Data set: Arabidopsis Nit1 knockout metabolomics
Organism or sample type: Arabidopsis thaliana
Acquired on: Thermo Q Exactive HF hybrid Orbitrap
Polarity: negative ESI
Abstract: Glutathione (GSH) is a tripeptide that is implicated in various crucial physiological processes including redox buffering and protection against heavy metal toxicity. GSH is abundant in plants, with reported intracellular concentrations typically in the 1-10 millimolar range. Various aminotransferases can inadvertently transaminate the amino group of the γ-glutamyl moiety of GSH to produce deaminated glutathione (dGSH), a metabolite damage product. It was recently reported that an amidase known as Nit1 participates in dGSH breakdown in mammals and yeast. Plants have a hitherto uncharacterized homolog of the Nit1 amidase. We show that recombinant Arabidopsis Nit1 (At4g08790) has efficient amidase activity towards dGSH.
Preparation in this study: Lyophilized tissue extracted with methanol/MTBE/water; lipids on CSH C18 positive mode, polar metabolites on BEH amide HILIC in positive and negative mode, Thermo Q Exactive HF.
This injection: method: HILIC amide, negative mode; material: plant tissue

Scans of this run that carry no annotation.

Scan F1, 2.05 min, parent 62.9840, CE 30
Abundant, > 30 % | 62.9841 / 62.9911

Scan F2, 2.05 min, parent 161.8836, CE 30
Abundant, > 30 % | 61.9870 / 115.9195
Less abundant, 5–30 % | 161.8838

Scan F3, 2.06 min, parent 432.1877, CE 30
Abundant, > 30 % | 61.9870

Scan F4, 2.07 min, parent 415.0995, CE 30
Abundant, > 30 % | 61.9870

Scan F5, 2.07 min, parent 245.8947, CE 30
Abundant, > 30 % | 61.9870 / 199.9014 / 245.8948

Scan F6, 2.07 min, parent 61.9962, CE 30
Abundant, > 30 % | 61.9870

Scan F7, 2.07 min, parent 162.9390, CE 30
Abundant, > 30 % | 61.9870
Less abundant, 5–30 % | 116.9197

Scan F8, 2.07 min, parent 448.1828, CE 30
Abundant, > 30 % | 61.9870

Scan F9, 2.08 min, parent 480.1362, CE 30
Abundant, > 30 % | 61.9870

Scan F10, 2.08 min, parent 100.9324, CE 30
Abundant, > 30 % | 100.9324
Less abundant, 5–30 % | 73.0285
Low abundance, ≤ 5 % | 50.9302

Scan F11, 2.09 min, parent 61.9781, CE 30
Abundant, > 30 % | 61.9870

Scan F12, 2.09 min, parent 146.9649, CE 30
Abundant, > 30 % | 61.9870

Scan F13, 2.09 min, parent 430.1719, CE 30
Abundant, > 30 % | 61.9870

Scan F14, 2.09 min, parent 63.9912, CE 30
Abundant, > 30 % | 63.9912

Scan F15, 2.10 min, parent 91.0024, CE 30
Abundant, > 30 % | 52.8890 / 60.5826 / 85.7405

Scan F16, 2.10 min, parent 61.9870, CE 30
Abundant, > 30 % | 61.9870

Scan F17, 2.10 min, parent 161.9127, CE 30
Abundant, > 30 % | 61.9870 / 115.9196
Less abundant, 5–30 % | 161.9127

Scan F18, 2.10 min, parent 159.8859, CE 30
Abundant, > 30 % | 61.9870 / 159.8859
Less abundant, 5–30 % | 113.9250

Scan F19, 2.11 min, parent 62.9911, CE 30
Abundant, > 30 % | 62.9841
Less abundant, 5–30 % | 62.9910

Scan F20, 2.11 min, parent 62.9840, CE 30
Abundant, > 30 % | 62.9841
Less abundant, 5–30 % | 62.9911

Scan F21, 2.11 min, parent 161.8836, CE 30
Abundant, > 30 % | 61.9870 / 115.9196
Less abundant, 5–30 % | 161.8838

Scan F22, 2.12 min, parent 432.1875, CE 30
Abundant, > 30 % | 61.9870

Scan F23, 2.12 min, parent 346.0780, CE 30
Abundant, > 30 % | 61.9870

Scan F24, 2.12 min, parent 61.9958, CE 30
Abundant, > 30 % | 61.9870

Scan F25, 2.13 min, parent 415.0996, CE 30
Abundant, > 30 % | 61.9870

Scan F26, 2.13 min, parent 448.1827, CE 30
Abundant, > 30 % | 61.9870

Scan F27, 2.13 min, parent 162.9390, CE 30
Abundant, > 30 % | 61.9870
Less abundant, 5–30 % | 116.9197

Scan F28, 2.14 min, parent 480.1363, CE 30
Abundant, > 30 % | 61.9870

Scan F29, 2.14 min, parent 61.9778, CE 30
Abundant, > 30 % | 61.9870

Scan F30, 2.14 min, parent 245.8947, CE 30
Abundant, > 30 % | 61.9870 / 199.9013 / 245.8949

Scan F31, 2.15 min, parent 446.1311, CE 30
Abundant, > 30 % | 61.9870

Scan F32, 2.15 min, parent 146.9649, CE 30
Abundant, > 30 % | 61.9870
Less abundant, 5–30 % | 59.0126 / 87.0076

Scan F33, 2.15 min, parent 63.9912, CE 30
Abundant, > 30 % | 63.9913

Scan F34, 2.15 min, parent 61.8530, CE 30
Abundant, > 30 % | 61.9870

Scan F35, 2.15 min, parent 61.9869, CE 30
Abundant, > 30 % | 61.9870

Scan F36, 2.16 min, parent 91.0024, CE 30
Abundant, > 30 % | 52.6962 / 59.9737

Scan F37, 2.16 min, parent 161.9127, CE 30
Abundant, > 30 % | 61.9870 / 115.9195
Less abundant, 5–30 % | 161.9127

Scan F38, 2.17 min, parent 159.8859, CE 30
Abundant, > 30 % | 61.9870 / 159.8859
Less abundant, 5–30 % | 113.9251

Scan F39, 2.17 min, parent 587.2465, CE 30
Abundant, > 30 % | 61.9870

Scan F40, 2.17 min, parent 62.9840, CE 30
Abundant, > 30 % | 62.9841
Less abundant, 5–30 % | 62.9909

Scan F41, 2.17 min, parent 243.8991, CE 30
Abundant, > 30 % | 61.9870 / 197.9060 / 243.8994

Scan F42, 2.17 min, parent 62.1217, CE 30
Abundant, > 30 % | 61.9870

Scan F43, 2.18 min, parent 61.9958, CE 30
Abundant, > 30 % | 61.9870

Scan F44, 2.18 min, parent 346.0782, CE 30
Abundant, > 30 % | 61.9870

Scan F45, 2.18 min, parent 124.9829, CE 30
Abundant, > 30 % | 61.9871
Less abundant, 5–30 % | 55.7512 / 62.6137 / 87.0500

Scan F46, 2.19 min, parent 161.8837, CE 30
Abundant, > 30 % | 61.9870 / 115.9196
Less abundant, 5–30 % | 161.8837

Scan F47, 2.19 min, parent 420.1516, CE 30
Abundant, > 30 % | 61.9870

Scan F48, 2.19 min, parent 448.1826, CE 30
Abundant, > 30 % | 61.9870

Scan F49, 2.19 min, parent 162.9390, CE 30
Abundant, > 30 % | 61.9870
Less abundant, 5–30 % | 116.9198

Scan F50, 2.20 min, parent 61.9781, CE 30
Abundant, > 30 % | 61.9870

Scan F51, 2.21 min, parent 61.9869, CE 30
Abundant, > 30 % | 61.9870

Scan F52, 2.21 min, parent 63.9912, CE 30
Abundant, > 30 % | 63.9913

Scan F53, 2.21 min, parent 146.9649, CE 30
Abundant, > 30 % | 61.9870
Less abundant, 5–30 % | 87.0074

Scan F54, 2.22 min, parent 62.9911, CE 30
Abundant, > 30 % | 62.9841 / 62.9909

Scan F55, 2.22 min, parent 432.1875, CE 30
Abundant, > 30 % | 61.9870

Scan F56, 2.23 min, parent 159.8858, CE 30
Abundant, > 30 % | 61.9870 / 159.8860
Less abundant, 5–30 % | 113.9251

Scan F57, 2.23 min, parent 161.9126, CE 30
Abundant, > 30 % | 61.9870 / 115.9196
Less abundant, 5–30 % | 161.9127

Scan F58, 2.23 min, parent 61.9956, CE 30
Abundant, > 30 % | 61.9870

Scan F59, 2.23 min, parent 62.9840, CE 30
Abundant, > 30 % | 62.9841
Less abundant, 5–30 % | 62.9910

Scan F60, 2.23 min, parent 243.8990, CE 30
Abundant, > 30 % | 61.9870 / 197.9060 / 243.8994
